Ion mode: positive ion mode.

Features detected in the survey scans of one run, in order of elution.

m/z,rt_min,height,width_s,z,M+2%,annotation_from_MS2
182.0823,0.41,2.5e5,5,-,-,
229.1566,0.44,5.5e5,5,-,-,C11H21N2O3+
162.0556,0.44,2.4e5,5,-,-,
160.1340,0.44,2.1e5,5,-,-,
480.2287,0.59,1.9e5,11,-,-,
442.2727,0.62,4.3e5,7,1,-,
495.2991,0.68,6.9e5,12,-,-,
496.3032,0.71,5.4e5,9,1,5,
266.0376,0.74,3.1e5,26,-,-,
124.0252,0.74,1.9e5,61,-,-,
541.3423,0.83,6.0e5,9,1,11,
313.1631,0.89,2.9e5,7,1,-,
329.1375,0.89,2.8e5,7,1,9,
441.2044,0.92,2.8e5,7,1,-,Diferuloyl putrescine; C24H28N2O6 [M+H]+
291.1819,0.92,2.7e5,7,1,-,C14H27O6+
591.3215,0.95,5.4e5,14,1,-,
405.2879,1.00,1.9e5,10,1,23,
163.1338,1.06,1.9e5,7,-,-,
593.3370,1.18,5.0e5,9,1,20,
171.1502,1.18,2.2e5,9,1,-,
355.2652,1.63,5.3e5,12,-,-,
297.2445,1.63,3.9e5,9,1,-,
373.2758,1.63,3.9e5,9,1,15,
279.2334,1.63,3.0e5,7,1,-,C18H31O2+
357.2802,1.63,2.8e5,7,-,-,
356.2698,1.63,2.1e5,7,-,-,
315.2546,1.63,2.0e5,7,-,-,C18H35O4+
187.1281,1.84,3.4e5,10,-,-,
317.1978,3.01,3.6e5,9,1,3,
379.2348,3.30,3.9e5,7,1,4,
396.2614,3.30,3.0e5,7,1,4,C18H38NO8+
437.2884,3.30,2.5e5,7,1,5,
554.3444,3.44,6.5e5,12,1,9,
553.3421,3.47,9.5e5,14,-,-,
553.4062,3.47,2.5e5,7,-,-,
215.1594,3.53,3.0e5,7,-,-,
551.3263,3.58,5.0e5,9,1,-,
225.1980,3.61,3.2e5,9,-,-,
305.1984,3.93,4.8e5,9,1,-,C15H29O6+
322.2251,3.93,4.8e5,9,-,-,
